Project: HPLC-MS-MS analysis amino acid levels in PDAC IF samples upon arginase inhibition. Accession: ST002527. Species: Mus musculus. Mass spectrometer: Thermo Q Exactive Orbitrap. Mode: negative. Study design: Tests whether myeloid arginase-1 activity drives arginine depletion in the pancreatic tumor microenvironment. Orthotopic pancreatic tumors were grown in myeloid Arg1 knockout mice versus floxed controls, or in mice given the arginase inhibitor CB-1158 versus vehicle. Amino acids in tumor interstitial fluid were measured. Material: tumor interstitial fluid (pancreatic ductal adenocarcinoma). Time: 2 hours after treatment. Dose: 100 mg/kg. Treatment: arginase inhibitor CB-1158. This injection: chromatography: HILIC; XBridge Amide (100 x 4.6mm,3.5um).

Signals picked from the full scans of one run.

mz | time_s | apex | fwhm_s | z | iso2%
220.767 | 382 | 8.0e4 | 10 | - | -
226.956 | 382 | 7.7e4 | 16 | - | -
130.066 | 382 | 7.0e4 | 9 | - | -
176.905 | 382 | 5.2e4 | 10 | - | -
407.280 | 382 | 4.7e4 | 7 | - | -
116.294 | 382 | 4.5e4 | 6 | - | -
303.127 | 382 | 4.3e4 | 7 | - | -
138.988 | 382 | 4.3e4 | 49 | - | -
343.213 | 382 | 4.1e4 | 7 | - | -
218.046 | 382 | 3.6e4 | 7 | - | -
139.051 | 382 | 3.3e4 | 53 | - | -
162.920 | 382 | 3.3e4 | 16 | - | -
206.082 | 383 | 6.8e5 | 7 | 1 | -
449.155 | 383 | 3.9e5 | 7 | 1 | 103
189.113 | 383 | 2.1e5 | 9 | - | -
405.205 | 383 | 2.0e5 | 9 | 1 | 36
282.035 | 383 | 1.9e5 | 7 | - | -
128.018 | 383 | 1.8e5 | 9 | - | -
284.033 | 383 | 1.8e5 | 7 | - | -
142.917 | 383 | 1.3e5 | 7 | - | -
216.109 | 383 | 1.2e5 | 7 | - | -
281.176 | 383 | 1.0e5 | 10 | - | -
131.021 | 383 | 9.7e4 | 7 | - | -
254.103 | 383 | 9.6e4 | 9 | - | -
253.967 | 383 | 7.3e4 | 16 | - | -
176.817 | 383 | 7.3e4 | 19 | - | -
286.066 | 383 | 6.4e4 | 9 | - | -
180.813 | 383 | 6.0e4 | 13 | - | -
216.954 | 383 | 5.9e4 | 14 | - | -
174.907 | 383 | 5.4e4 | 10 | - | -
96.970 | 383 | 5.3e4 | 10 | - | -
80.914 | 383 | 5.1e4 | 14 | - | -
285.957 | 383 | 4.9e4 | 9 | - | -
288.064 | 383 | 4.8e4 | 9 | - | -
181.087 | 383 | 4.4e4 | 13 | - | -
287.955 | 383 | 4.0e4 | 9 | - | -
166.051 | 385 | 7.6e5 | 13 | 1 | -
369.229 | 385 | 7.3e5 | 9 | 1 | -
266.161 | 385 | 1.9e5 | 10 | - | -
193.051 | 385 | 1.9e5 | 9 | - | -
269.962 | 385 | 1.8e5 | 14 | - | -
271.960 | 385 | 1.7e5 | 14 | - | -
271.191 | 385 | 1.1e5 | 9 | - | -
254.882 | 385 | 9.4e4 | 9 | - | -
252.884 | 385 | 8.6e4 | 7 | - | -
238.072 | 385 | 8.6e4 | 9 | - | -
203.129 | 385 | 7.3e4 | 9 | - | -
293.176 | 385 | 7.3e4 | 11 | - | -
269.176 | 385 | 7.2e4 | 16 | - | -
156.998 | 385 | 6.8e4 | 17 | - | -
214.145 | 385 | 6.6e4 | 9 | - | -
276.106 | 385 | 6.5e4 | 7 | - | -
218.952 | 385 | 5.5e4 | 13 | - | -
115.015 | 385 | 5.0e4 | 9 | - | -
344.018 | 385 | 4.6e4 | 6 | - | -
242.116 | 385 | 4.5e4 | 9 | - | -
249.186 | 385 | 3.7e4 | 9 | - | -
126.002 | 385 | 3.5e4 | 9 | - | -
176.896 | 385 | 3.4e4 | 13 | - | -
313.119 | 386 | 1.7e5 | 10 | 1 | -
127.040 | 386 | 1.1e5 | 55 | - | -
168.067 | 386 | 7.9e4 | 13 | - | -
202.027 | 386 | 4.7e4 | 49 | - | -
169.992 | 386 | 4.3e4 | 7 | - | -
60.020 | 386 | 3.9e4 | 6 | - | -
120.017 | 386 | 3.4e4 | 59 | - | -
135.031 | 386 | 3.3e4 | 16 | - | -
309.102 | 386 | 2.7e4 | 9 | - | -
140.972 | 386 | 2.7e4 | 14 | - | -
319.067 | 386 | 2.3e4 | 8 | - | -
245.093 | 388 | 7.4e4 | 13 | - | -
141.011 | 388 | 7.0e4 | 30 | - | -
112.999 | 388 | 6.9e4 | 12 | - | -
156.984 | 388 | 5.6e4 | 45 | - | -
374.993 | 388 | 3.7e4 | 10 | - | -
195.066 | 388 | 3.2e4 | 6 | - | -
209.046 | 388 | 3.0e4 | 7 | - | -
251.951 | 388 | 2.9e4 | 9 | - | -
159.992 | 388 | 2.2e4 | 7 | - | -
287.088 | 389 | 4.5e5 | 8 | 1 | -
192.067 | 389 | 2.7e5 | 12 | - | -
89.028 | 389 | 5.3e4 | 7 | - | -
298.070 | 389 | 4.1e4 | 7 | - | -
253.949 | 389 | 3.7e4 | 8 | - | -
184.062 | 389 | 3.3e4 | 7 | - | -
163.040 | 390 | 5.3e5 | 9 | 1 | -
337.070 | 390 | 1.1e5 | 10 | - | -
361.114 | 390 | 8.8e4 | 9 | - | -
323.089 | 390 | 7.5e4 | 12 | - | -
378.242 | 390 | 7.3e4 | 9 | - | -
141.012 | 390 | 6.3e4 | 7 | - | -
290.063 | 390 | 5.7e4 | 7 | - | -
141.022 | 390 | 5.3e4 | 50 | - | -
119.050 | 390 | 3.6e4 | 6 | - | -
187.001 | 390 | 3.2e4 | 16 | - | -
173.033 | 390 | 3.1e4 | 9 | - | -
141.024 | 390 | 2.8e4 | 9 | - | -
119.947 | 390 | 2.8e4 | 7 | - | -
174.993 | 390 | 2.5e4 | 9 | - | -
476.183 | 392 | 5.1e4 | 14 | - | -
274.020 | 392 | 5.1e4 | 13 | - | -
253.145 | 392 | 3.4e4 | 10 | - | -
339.067 | 392 | 3.3e4 | 7 | - | -
396.984 | 392 | 3.2e4 | 10 | - | -
141.062 | 392 | 2.6e4 | 23 | - | -
168.914 | 392 | 2.6e4 | 9 | - | -
165.092 | 392 | 2.3e4 | 7 | - | -
208.974 | 393 | 1.4e5 | 29 | - | -
325.202 | 393 | 4.5e4 | 10 | - | -
277.181 | 393 | 2.1e4 | 7 | - | -
173.005 | 395 | 2.0e5 | 16 | - | -
377.114 | 395 | 1.2e5 | 9 | - | -
323.045 | 395 | 1.2e5 | 10 | - | -
184.098 | 395 | 1.1e5 | 12 | - | -
117.051 | 395 | 8.9e4 | 9 | - | -
315.084 | 395 | 6.2e4 | 6 | - | -
180.034 | 395 | 5.5e4 | 10 | - | -
61.020 | 395 | 4.7e4 | 6 | - | -
328.061 | 395 | 4.6e4 | 7 | - | -
447.094 | 395 | 4.6e4 | 7 | - | -
305.088 | 396 | 1.9e5 | 10 | - | -
346.115 | 396 | 1.5e5 | 9 | - | -
277.020 | 396 | 1.1e5 | 12 | - | -
225.028 | 396 | 9.6e4 | 10 | - | -
255.090 | 396 | 6.9e4 | 9 | - | -
309.171 | 396 | 6.3e4 | 10 | - | -
191.115 | 396 | 5.3e4 | 7 | - | -
336.971 | 396 | 4.4e4 | 33 | - | -
129.031 | 396 | 4.4e4 | 10 | - | -
210.018 | 396 | 4.1e4 | 14 | - | -
185.004 | 396 | 4.0e4 | 17 | - | -
412.957 | 396 | 3.6e4 | 19 | - | -
87.004 | 396 | 3.4e4 | 7 | - | -
242.007 | 396 | 3.3e4 | 14 | - | -
261.134 | 398 | 7.2e5 | 7 | 1 | -
352.068 | 398 | 6.2e5 | 9 | 1 | -
72.993 | 398 | 6.1e5 | 16 | - | -
208.002 | 398 | 5.3e5 | 11 | 1 | 25
71.050 | 398 | 5.3e5 | 7 | - | -
154.045 | 398 | 2.6e5 | 10 | - | -
126.905 | 398 | 2.5e5 | 23 | - | -
219.015 | 398 | 2.3e5 | 21 | - | -
159.066 | 398 | 1.9e5 | 9 | - | -
143.071 | 398 | 1.6e5 | 30 | - | -
112.986 | 398 | 1.5e5 | 21 | - | -
103.004 | 398 | 1.4e5 | 16 | - | -
220.065 | 398 | 1.2e5 | 6 | - | -
175.001 | 398 | 1.1e5 | 13 | - | -
84.009 | 398 | 1.0e5 | 13 | - | -
99.045 | 398 | 9.9e4 | 10 | - | -
174.041 | 398 | 9.2e4 | 20 | - | -
144.030 | 398 | 8.8e4 | 22 | - | -
250.982 | 398 | 7.1e4 | 16 | - | -
169.027 | 398 | 6.6e4 | 6 | - | -
208.902 | 398 | 6.5e4 | 17 | - | -
241.012 | 398 | 5.5e4 | 20 | - | -
154.051 | 398 | 5.4e4 | 14 | - | -
247.155 | 398 | 4.9e4 | 6 | - | -
333.083 | 398 | 4.9e4 | 9 | - | -
352.945 | 398 | 4.0e4 | 17 | - | -
117.997 | 398 | 4.0e4 | 6 | - | -
227.025 | 398 | 3.7e4 | 9 | - | -
146.965 | 398 | 3.5e4 | 7 | - | -
160.044 | 398 | 3.3e4 | 7 | - | -
276.028 | 398 | 3.0e4 | 6 | - | -
83.025 | 399 | 7.3e5 | 16 | - | -
158.082 | 399 | 5.8e5 | 10 | 1 | -
172.958 | 399 | 4.8e5 | 10 | - | -
125.024 | 399 | 3.5e5 | 9 | - | -
208.935 | 399 | 3.4e5 | 11 | - | -
159.103 | 399 | 3.3e5 | 9 | - | -
203.093 | 399 | 2.8e5 | 7 | - | -
134.061 | 399 | 2.5e5 | 9 | - | -
293.054 | 399 | 2.2e5 | 7 | - | -
161.082 | 399 | 1.5e5 | 13 | - | -
210.932 | 399 | 1.4e5 | 11 | - | -
232.925 | 399 | 1.1e5 | 10 | - | -
196.995 | 399 | 1.0e5 | 9 | - | -
260.041 | 399 | 1.0e5 | 8 | - | -
133.037 | 399 | 8.7e4 | 8 | - | -
184.986 | 399 | 7.8e4 | 11 | - | -
295.052 | 399 | 7.8e4 | 7 | - | -
126.020 | 399 | 6.8e4 | 13 | - | -
97.066 | 399 | 6.4e4 | 4 | - | -
225.044 | 399 | 6.2e4 | 8 | - | -
286.912 | 399 | 5.9e4 | 11 | - | -
132.954 | 399 | 5.7e4 | 11 | - | -
146.986 | 399 | 5.4e4 | 19 | - | -
154.948 | 399 | 5.0e4 | 11 | - | -
309.083 | 401 | 6.6e5 | 16 | 1 | -
174.023 | 401 | 5.1e5 | 14 | - | -
188.093 | 401 | 2.5e5 | 10 | - | -
370.078 | 401 | 2.1e5 | 8 | - | -
130.033 | 401 | 1.7e5 | 10 | - | -
308.099 | 401 | 1.3e5 | 19 | - | -
257.078 | 401 | 1.3e5 | 8 | - | -
257.176 | 401 | 1.2e5 | 10 | - | -
144.967 | 401 | 9.1e4 | 10 | - | -
160.941 | 401 | 7.4e4 | 8 | - | -
119.046 | 401 | 7.3e4 | 9 | - | -
232.979 | 401 | 6.3e4 | 14 | - | -
92.975 | 401 | 6.2e4 | 6 | - | -
244.998 | 401 | 4.5e4 | 7 | - | -
182.023 | 401 | 4.3e4 | 9 | - | -
126.031 | 401 | 3.5e4 | 35 | - | -
122.976 | 402 | 3.9e5 | 13 | - | -
264.035 | 402 | 2.3e5 | 11 | - | -
177.023 | 402 | 2.1e5 | 10 | - | -
125.900 | 402 | 2.1e5 | 32 | - | -
142.993 | 402 | 1.4e5 | 9 | - | -
160.040 | 402 | 1.4e5 | 7 | - | -
307.067 | 402 | 1.3e5 | 13 | - | -
167.035 | 402 | 1.2e5 | 9 | - | -
169.878 | 402 | 1.1e5 | 26 | - | -
169.012 | 402 | 1.1e5 | 10 | - | -
145.087 | 402 | 1.1e5 | 13 | - | -
156.030 | 402 | 9.7e4 | 27 | - | -
173.015 | 402 | 8.7e4 | 16 | - | -
112.004 | 402 | 8.3e4 | 12 | - | -
210.403 | 402 | 7.6e4 | 19 | - | -
210.972 | 402 | 7.4e4 | 23 | - | -
197.032 | 402 | 7.1e4 | 9 | - | -
210.398 | 402 | 7.0e4 | 17 | - | -
207.583 | 402 | 6.4e4 | 16 | - | -
92.048 | 402 | 6.2e4 | 49 | - | -
249.088 | 402 | 6.2e4 | 7 | - | -
237.091 | 402 | 5.7e4 | 13 | - | -
209.303 | 402 | 5.2e4 | 16 | - | -
142.952 | 402 | 4.9e4 | 12 | - | -
129.024 | 402 | 4.9e4 | 9 | - | -
320.997 | 402 | 4.4e4 | 27 | - | -
142.015 | 402 | 4.1e4 | 62 | - | -
172.947 | 402 | 4.1e4 | 14 | - | -
171.874 | 402 | 3.8e4 | 26 | - | -
136.863 | 402 | 3.6e4 | 24 | - | -
161.009 | 402 | 3.5e4 | 16 | - | -
97.029 | 402 | 2.7e4 | 19 | - | -
87.006 | 403 | 2.2e5 | 7 | - | -
425.004 | 403 | 1.6e5 | 6 | - | -
173.017 | 403 | 1.3e5 | 19 | - | -
89.022 | 403 | 1.3e5 | 29 | - | -
87.045 | 403 | 1.2e5 | 16 | - | -
173.001 | 403 | 9.6e4 | 9 | - | -
231.062 | 403 | 5.9e4 | 6 | - | -
208.667 | 403 | 5.4e4 | 10 | - | -
68.998 | 403 | 5.1e4 | 10 | - | -
146.018 | 403 | 4.1e4 | 13 | - | -
232.046 | 403 | 4.0e4 | 17 | - | -
101.013 | 403 | 3.7e4 | 12 | - | -
88.936 | 403 | 3.4e4 | 9 | - | -
124.988 | 405 | 5.3e5 | 17 | 1 | -
175.025 | 405 | 2.3e5 | 14 | - | -
115.004 | 405 | 2.0e5 | 14 | - | -
208.978 | 405 | 1.9e5 | 23 | - | -
147.066 | 405 | 1.7e5 | 17 | - | -
282.046 | 405 | 1.3e5 | 9 | - | -
130.015 | 405 | 1.2e5 | 24 | - | -
227.088 | 405 | 1.0e5 | 14 | - | -
218.031 | 405 | 1.0e5 | 10 | - | -
255.160 | 405 | 9.8e4 | 14 | - | -
127.004 | 405 | 9.5e4 | 19 | - | -
209.002 | 405 | 8.8e4 | 16 | - | -
229.003 | 405 | 8.4e4 | 28 | - | -
209.066 | 405 | 8.0e4 | 17 | - | -
127.897 | 405 | 7.7e4 | 32 | - | -
221.030 | 405 | 7.4e4 | 12 | - | -
154.015 | 405 | 7.1e4 | 19 | - | -
158.119 | 405 | 6.9e4 | 9 | - | -
174.993 | 405 | 5.9e4 | 16 | - | -
239.077 | 405 | 5.7e4 | 63 | - | -
173.071 | 405 | 5.0e4 | 20 | - | -
288.036 | 405 | 5.0e4 | 6 | - | -
173.019 | 405 | 4.9e4 | 13 | - | -
236.971 | 405 | 4.0e4 | 33 | - | -
208.879 | 405 | 3.4e4 | 17 | - | -
229.088 | 405 | 3.3e4 | 7 | - | -
364.052 | 406 | 4.7e5 | 12 | 1 | 71
281.051 | 406 | 4.0e5 | 16 | 1 | -
83.014 | 406 | 3.9e5 | 14 | - | -
383.047 | 406 | 3.9e5 | 10 | 1 | -
181.051 | 406 | 3.2e5 | 10 | - | -
210.989 | 406 | 2.5e5 | 30 | - | -
235.997 | 406 | 2.5e5 | 12 | - | -
382.082 | 406 | 2.1e5 | 9 | - | -
382.063 | 406 | 2.0e5 | 10 | - | -
208.062 | 406 | 1.7e5 | 9 | - | -
325.078 | 406 | 1.7e5 | 9 | - | -
352.047 | 406 | 1.6e5 | 19 | - | -
364.070 | 406 | 1.6e5 | 12 | - | -
137.025 | 406 | 1.6e5 | 22 | - | -
172.025 | 406 | 1.4e5 | 23 | - | -
250.057 | 406 | 1.3e5 | 14 | - | -
291.036 | 406 | 1.1e5 | 10 | - | -
373.078 | 406 | 1.1e5 | 9 | - | -
309.046 | 406 | 1.0e5 | 9 | - | -
181.012 | 406 | 9.0e4 | 12 | - | -
199.012 | 406 | 8.8e4 | 16 | - | -
383.003 | 406 | 8.1e4 | 26 | - | -
148.044 | 406 | 6.3e4 | 13 | - | -
210.993 | 406 | 5.8e4 | 16 | - | -
143.006 | 406 | 5.7e4 | 22 | - | -
352.989 | 406 | 5.6e4 | 10 | - | -
264.044 | 406 | 5.4e4 | 14 | - | -
381.079 | 406 | 5.1e4 | 12 | - | -
226.957 | 406 | 4.9e4 | 12 | - | -
202.987 | 406 | 4.7e4 | 45 | - | -
321.083 | 406 | 4.6e4 | 13 | - | -
368.964 | 406 | 4.2e4 | 7 | - | -
208.953 | 406 | 3.7e4 | 13 | - | -
156.968 | 406 | 3.7e4 | 12 | - | -
209.093 | 406 | 3.6e4 | 27 | - | -
102.020 | 408 | 4.7e5 | 17 | - | -
200.020 | 408 | 3.5e5 | 23 | - | -
348.040 | 408 | 3.2e5 | 19 | 1 | -
251.041 | 408 | 2.4e5 | 13 | - | -
196.986 | 408 | 2.1e5 | 13 | - | -
114.936 | 408 | 1.7e5 | 26 | - | -
370.058 | 408 | 1.6e5 | 12 | - | -
270.986 | 408 | 1.6e5 | 9 | - | -
142.993 | 408 | 1.5e5 | 23 | - | -
253.031 | 408 | 1.5e5 | 14 | - | -
122.086 | 408 | 1.5e5 | 63 | - | -
255.012 | 408 | 1.0e5 | 14 | - | -
355.067 | 408 | 1.0e5 | 9 | - | -
226.906 | 408 | 9.1e4 | 15 | - | -
220.996 | 408 | 7.5e4 | 47 | - | -
154.058 | 408 | 6.7e4 | 50 | - | -
118.015 | 408 | 6.3e4 | 14 | - | -
129.014 | 408 | 5.3e4 | 16 | - | -
140.983 | 408 | 5.0e4 | 13 | - | -
209.020 | 408 | 4.8e4 | 25 | - | -
303.072 | 408 | 4.2e4 | 10 | - | -
287.002 | 408 | 4.1e4 | 10 | - | -
142.953 | 408 | 4.0e4 | 16 | - | -
257.042 | 408 | 3.9e4 | 24 | - | -
288.013 | 408 | 3.6e4 | 6 | - | -
173.248 | 408 | 2.7e4 | 9 | - | -
123.902 | 409 | 5.6e5 | 30 | - | -
100.012 | 409 | 2.3e5 | 16 | - | -
176.039 | 409 | 1.5e5 | 13 | - | -
204.101 | 409 | 1.3e5 | 9 | - | -
237.994 | 409 | 9.7e4 | 9 | - | -
116.935 | 409 | 8.8e4 | 23 | - | -
225.415 | 409 | 8.7e4 | 4 | - | -
228.595 | 409 | 8.7e4 | 10 | - | -
207.588 | 409 | 6.4e4 | 13 | - | -
138.093 | 409 | 5.5e4 | 60 | - | -
88.635 | 409 | 4.1e4 | 33 | - | -
142.205 | 409 | 4.1e4 | 9 | - | -
368.066 | 409 | 4.1e4 | 7 | - | -
292.031 | 409 | 4.1e4 | 7 | - | -
106.041 | 409 | 2.9e4 | 10 | - | -
327.233 | 409 | 2.7e4 | 30 | - | -
201.026 | 411 | 3.9e5 | 50 | - | -
201.113 | 411 | 1.5e5 | 10 | - | -
262.057 | 411 | 1.1e5 | 10 | - | -
234.976 | 411 | 8.2e4 | 57 | - | -
312.166 | 411 | 8.2e4 | 12 | - | -
203.023 | 411 | 5.6e4 | 43 | - | -
209.068 | 411 | 5.1e4 | 23 | - | -
235.973 | 411 | 4.9e4 | 29 | - | -
305.013 | 411 | 4.7e4 | 10 | - | -
191.073 | 411 | 4.7e4 | 7 | - | -
122.000 | 411 | 3.3e4 | 10 | - | -
417.026 | 411 | 3.1e4 | 10 | - | -
233.155 | 411 | 2.8e4 | 21 | - | -
151.061 | 412 | 5.0e5 | 12 | - | -
267.108 | 412 | 4.0e5 | 10 | 1 | -
245.030 | 412 | 3.3e5 | 12 | - | -
177.041 | 412 | 2.7e5 | 23 | - | -
223.020 | 412 | 1.8e5 | 17 | - | -
314.980 | 412 | 1.8e5 | 35 | - | -
89.022 | 412 | 1.5e5 | 14 | - | -
299.006 | 412 | 1.5e5 | 17 | - | -
238.994 | 412 | 1.3e5 | 16 | - | -
94.981 | 412 | 1.1e5 | 16 | - | -
141.011 | 412 | 1.1e5 | 10 | - | -
113.036 | 412 | 1.1e5 | 23 | - | -
207.051 | 412 | 9.9e4 | 26 | - | -
280.067 | 412 | 9.8e4 | 17 | - | -
245.012 | 412 | 8.9e4 | 7 | - | -
338.055 | 412 | 7.2e4 | 7 | - | -
202.072 | 412 | 7.1e4 | 7 | - | -
273.007 | 412 | 6.9e4 | 7 | - | -
359.030 | 412 | 6.2e4 | 7 | - | -
148.062 | 412 | 5.1e4 | 10 | - | -
187.002 | 412 | 5.1e4 | 16 | - | -
112.922 | 412 | 4.7e4 | 17 | - | -
350.055 | 412 | 4.5e4 | 7 | - | -
244.156 | 412 | 4.4e4 | 6 | - | -
141.062 | 412 | 4.1e4 | 16 | - | -
396.983 | 412 | 3.9e4 | 12 | - | -
207.087 | 412 | 3.6e4 | 10 | - | -
193.072 | 412 | 3.3e4 | 10 | - | -
134.047 | 413 | 2.2e5 | 16 | - | -
127.001 | 413 | 1.8e5 | 16 | - | -
146.028 | 413 | 1.6e5 | 10 | - | -
167.878 | 413 | 1.4e5 | 27 | - | -
151.040 | 413 | 1.4e5 | 12 | - | -
329.063 | 413 | 9.6e4 | 9 | - | -
